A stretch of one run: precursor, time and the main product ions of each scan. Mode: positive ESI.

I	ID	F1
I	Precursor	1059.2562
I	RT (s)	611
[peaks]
m/z 1059.2561 (I 100); m/z 239.0846 (I 28); m/z 299.0661 (I 25); m/z 355.0664 (I 20); m/z 356.0629 (I 19); m/z 167.0536 (I 18); m/z 299.0436 (I 18); m/z 241.0913 (I 17); m/z 158.9625 (I 16); m/z 226.9519 (I 16);
m/z 240.0902 (I 15); m/z 225.0378 (I 14); m/z 429.0857 (I 14); m/z 359.0047 (I 13); m/z 358.0650 (I 13); m/z 503.1088 (I 13); m/z 216.9122 (I 13); m/z 301.0581 (I 12)

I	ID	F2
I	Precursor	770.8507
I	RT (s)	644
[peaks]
m/z 226.9474 (I 100); m/z 158.9581 (I 29); m/z 362.9283 (I 24); m/z 294.9393 (I 14); m/z 430.9167 (I 7); m/z 703.5420 (I 7); m/z 228.9559 (I 6); m/z 430.8864 (I 5); m/z 768.5578 (I 5); m/z 653.5279 (I 4);
m/z 162.0441 (I 4); m/z 355.1665 (I 4); m/z 327.2244 (I 4); m/z 362.8832 (I 4); m/z 498.8918 (I 4); m/z 704.5652 (I 4)

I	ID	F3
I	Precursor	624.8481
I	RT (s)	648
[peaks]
m/z 622.0259 (I 100); m/z 623.0203 (I 28); m/z 539.9921 (I 21); m/z 621.9615 (I 16); m/z 216.9136 (I 15); m/z 477.9852 (I 12); m/z 226.9480 (I 11); m/z 623.3138 (I 10); m/z 200.9454 (I 10); m/z 493.9919 (I 10);
m/z 264.2656 (I 10); m/z 158.9623 (I 9); m/z 270.9805 (I 9); m/z 413.9704 (I 9); m/z 475.9925 (I 8); m/z 329.9425 (I 7); m/z 290.9238 (I 6); m/z 212.9096 (I 6)

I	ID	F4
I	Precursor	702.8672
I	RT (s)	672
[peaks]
m/z 226.9454 (I 100); m/z 158.9628 (I 35); m/z 227.9573 (I 10); m/z 200.9415 (I 6); m/z 333.9980 (I 6); m/z 294.9346 (I 5); m/z 159.9678 (I 5); m/z 316.9394 (I 5); m/z 375.1983 (I 5); m/z 240.9807 (I 5);
m/z 299.1041 (I 5)

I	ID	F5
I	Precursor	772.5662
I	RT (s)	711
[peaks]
m/z 226.9511 (I 100); m/z 430.9108 (I 18); m/z 362.9288 (I 15); m/z 294.9356 (I 13); m/z 226.9095 (I 12); m/z 772.5574 (I 10); m/z 498.8970 (I 9); m/z 227.9519 (I 7); m/z 268.2955 (I 6); m/z 543.5164 (I 6);
m/z 701.5546 (I 6); m/z 308.9213 (I 5); m/z 120.9641 (I 5)

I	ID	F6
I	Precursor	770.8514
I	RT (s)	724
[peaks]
m/z 226.9493 (I 100); m/z 158.9610 (I 30); m/z 294.9389 (I 25); m/z 362.9250 (I 22); m/z 227.9525 (I 10); m/z 430.9143 (I 5); m/z 363.9185 (I 5); m/z 228.9583 (I 5); m/z 407.2339 (I 4); m/z 702.4626 (I 4)

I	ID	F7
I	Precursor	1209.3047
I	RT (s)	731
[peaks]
m/z 1209.2965 (I 100); m/z 1207.3019 (I 97); m/z 1207.2185 (I 40); m/z 226.9465 (I 32); m/z 158.9592 (I 19); m/z 430.9162 (I 14); m/z 294.9441 (I 8); m/z 362.9270 (I 8); m/z 592.8051 (I 7); m/z 566.8578 (I 6);
m/z 634.8613 (I 6); m/z 805.4852 (I 6); m/z 243.9435 (I 5); m/z 431.9167 (I 5); m/z 498.8633 (I 5); m/z 498.8956 (I 5); m/z 702.8638 (I 5); m/z 1039.6301 (I 4)

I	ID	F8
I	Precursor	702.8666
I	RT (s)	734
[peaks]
m/z 226.9498 (I 100); m/z 158.9616 (I 21); m/z 362.9262 (I 13); m/z 294.9386 (I 6); m/z 430.9159 (I 4); m/z 227.9544 (I 3)

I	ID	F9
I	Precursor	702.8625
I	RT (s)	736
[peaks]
m/z 226.9492 (I 100); m/z 158.9599 (I 18); m/z 362.9248 (I 11); m/z 430.9114 (I 5); m/z 294.9377 (I 4); m/z 227.9529 (I 4)

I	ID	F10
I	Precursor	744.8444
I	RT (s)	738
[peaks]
m/z 200.9476 (I 100); m/z 336.9206 (I 48); m/z 226.9503 (I 42); m/z 184.0732 (I 33); m/z 404.9167 (I 16); m/z 184.0512 (I 15); m/z 158.9583 (I 14); m/z 378.9231 (I 9); m/z 174.9490 (I 8); m/z 337.9339 (I 8);
m/z 604.5621 (I 7); m/z 684.4850 (I 7); m/z 228.9734 (I 7); m/z 140.0654 (I 6); m/z 514.8408 (I 6); m/z 242.9034 (I 6); m/z 164.0026 (I 6); m/z 106.9639 (I 6)

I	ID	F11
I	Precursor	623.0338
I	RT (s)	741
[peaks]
m/z 540.0049 (I 100); m/z 623.0317 (I 92); m/z 558.0115 (I 37); m/z 475.9973 (I 28); m/z 477.9903 (I 27); m/z 393.9692 (I 18); m/z 415.9728 (I 17); m/z 331.9569 (I 15); m/z 455.9913 (I 13); m/z 478.9900 (I 13);
m/z 541.0093 (I 13); m/z 125.9871 (I 11); m/z 289.9452 (I 11); m/z 391.9697 (I 9); m/z 395.9570 (I 9); m/z 413.9689 (I 8); m/z 478.9587 (I 8); m/z 416.9585 (I 8)

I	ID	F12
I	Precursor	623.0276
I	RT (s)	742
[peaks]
m/z 540.0049 (I 100); m/z 623.0329 (I 89); m/z 477.9921 (I 42); m/z 558.0192 (I 35); m/z 475.9871 (I 27); m/z 393.9659 (I 24); m/z 415.9747 (I 23); m/z 413.9810 (I 20); m/z 455.9841 (I 19); m/z 541.0097 (I 15);
m/z 457.9824 (I 11); m/z 331.9503 (I 10); m/z 395.9585 (I 9); m/z 351.9630 (I 8); m/z 540.9487 (I 8); m/z 204.9684 (I 8); m/z 478.9681 (I 7); m/z 291.9276 (I 7)

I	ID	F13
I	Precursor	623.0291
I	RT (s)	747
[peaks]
m/z 623.0330 (I 100); m/z 540.0056 (I 90); m/z 477.9881 (I 41); m/z 558.0193 (I 34); m/z 393.9745 (I 28); m/z 455.9866 (I 25); m/z 413.9754 (I 19); m/z 475.9990 (I 16); m/z 415.9666 (I 16); m/z 331.9533 (I 14);
m/z 289.9444 (I 11); m/z 541.0110 (I 10); m/z 351.9575 (I 8); m/z 333.9442 (I 8); m/z 395.9674 (I 6); m/z 478.9965 (I 6); m/z 291.9339 (I 6); m/z 290.9192 (I 6)

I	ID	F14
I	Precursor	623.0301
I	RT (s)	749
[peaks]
m/z 623.0323 (I 100); m/z 540.0068 (I 97); m/z 477.9932 (I 38); m/z 558.0193 (I 32); m/z 393.9668 (I 27); m/z 475.9954 (I 24); m/z 455.9903 (I 22); m/z 413.9753 (I 18); m/z 331.9530 (I 14); m/z 541.0089 (I 14);
m/z 415.9729 (I 13); m/z 289.9410 (I 13); m/z 457.9818 (I 10); m/z 351.9575 (I 9); m/z 353.9562 (I 6); m/z 311.9462 (I 6); m/z 478.9788 (I 6); m/z 349.9559 (I 6)

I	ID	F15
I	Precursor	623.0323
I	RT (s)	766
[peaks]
m/z 540.0056 (I 100); m/z 623.0303 (I 84); m/z 477.9896 (I 43); m/z 558.0182 (I 36); m/z 475.9920 (I 26); m/z 393.9708 (I 25); m/z 455.9888 (I 25); m/z 413.9757 (I 19); m/z 415.9742 (I 16); m/z 541.0061 (I 13);
m/z 331.9519 (I 12); m/z 351.9561 (I 10); m/z 289.9400 (I 8); m/z 457.9785 (I 7); m/z 478.9898 (I 6); m/z 125.9875 (I 6); m/z 287.9480 (I 6); m/z 373.9580 (I 6)

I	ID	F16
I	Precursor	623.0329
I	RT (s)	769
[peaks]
m/z 540.0048 (I 100); m/z 623.0313 (I 88); m/z 477.9875 (I 40); m/z 558.0146 (I 33); m/z 393.9697 (I 25); m/z 475.9903 (I 24); m/z 455.9875 (I 23); m/z 413.9773 (I 16); m/z 415.9691 (I 15); m/z 541.0064 (I 13);
m/z 331.9526 (I 12); m/z 289.9428 (I 7); m/z 351.9588 (I 7); m/z 559.0289 (I 6); m/z 457.9803 (I 6); m/z 353.9551 (I 6); m/z 269.9358 (I 6); m/z 287.9490 (I 6)

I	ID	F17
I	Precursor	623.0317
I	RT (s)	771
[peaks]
m/z 540.0053 (I 100); m/z 623.0312 (I 87); m/z 477.9890 (I 43); m/z 558.0133 (I 34); m/z 475.9893 (I 26); m/z 393.9689 (I 24); m/z 455.9859 (I 21); m/z 415.9717 (I 16); m/z 413.9737 (I 15); m/z 541.0105 (I 14);
m/z 331.9491 (I 13); m/z 351.9573 (I 9); m/z 457.9758 (I 7); m/z 289.9421 (I 6); m/z 539.8972 (I 6); m/z 125.9849 (I 5); m/z 290.9227 (I 5); m/z 353.9555 (I 5)

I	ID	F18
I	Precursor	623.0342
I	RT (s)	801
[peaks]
m/z 540.0067 (I 100); m/z 623.0303 (I 86); m/z 477.9880 (I 40); m/z 558.0142 (I 32); m/z 393.9671 (I 25); m/z 475.9923 (I 24); m/z 455.9886 (I 22); m/z 415.9700 (I 17); m/z 413.9761 (I 16); m/z 541.0100 (I 13);
m/z 331.9522 (I 11); m/z 351.9642 (I 10); m/z 289.9410 (I 10); m/z 457.9817 (I 8); m/z 373.9637 (I 7); m/z 353.9549 (I 7); m/z 478.9887 (I 6); m/z 287.9457 (I 5)

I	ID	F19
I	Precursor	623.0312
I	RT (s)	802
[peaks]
m/z 540.0060 (I 100); m/z 623.0307 (I 90); m/z 477.9880 (I 41); m/z 558.0191 (I 36); m/z 393.9670 (I 23); m/z 475.9927 (I 23); m/z 455.9901 (I 22); m/z 415.9688 (I 15); m/z 413.9743 (I 15); m/z 331.9535 (I 14);
m/z 541.0054 (I 12); m/z 351.9574 (I 8); m/z 289.9432 (I 6); m/z 329.9585 (I 6); m/z 290.9232 (I 6); m/z 287.9461 (I 5); m/z 457.9764 (I 5); m/z 478.9919 (I 5)

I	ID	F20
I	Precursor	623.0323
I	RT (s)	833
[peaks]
m/z 623.0318 (I 100); m/z 540.0050 (I 100); m/z 477.9879 (I 41); m/z 558.0173 (I 35); m/z 393.9706 (I 27); m/z 475.9902 (I 23); m/z 455.9871 (I 20); m/z 413.9767 (I 16); m/z 415.9702 (I 15); m/z 541.0043 (I 14);
m/z 331.9541 (I 13); m/z 351.9608 (I 12); m/z 289.9414 (I 9); m/z 457.9827 (I 8); m/z 478.9794 (I 7); m/z 125.9874 (I 6); m/z 395.9640 (I 6); m/z 290.9299 (I 5)

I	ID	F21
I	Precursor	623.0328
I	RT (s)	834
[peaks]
m/z 540.0063 (I 100); m/z 623.0327 (I 84); m/z 477.9883 (I 39); m/z 558.0137 (I 32); m/z 393.9706 (I 25); m/z 475.9911 (I 24); m/z 455.9887 (I 21); m/z 413.9760 (I 17); m/z 331.9531 (I 13); m/z 541.0106 (I 13);
m/z 415.9734 (I 13); m/z 289.9426 (I 10); m/z 351.9618 (I 9); m/z 457.9847 (I 7); m/z 125.9867 (I 7); m/z 290.9272 (I 6); m/z 353.9520 (I 5); m/z 291.9415 (I 5)

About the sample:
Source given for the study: animalia
Instrument: maXis
Preparation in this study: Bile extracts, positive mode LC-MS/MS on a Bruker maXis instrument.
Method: positive mode LC-MS/MS, maXis
Material: bile
Title: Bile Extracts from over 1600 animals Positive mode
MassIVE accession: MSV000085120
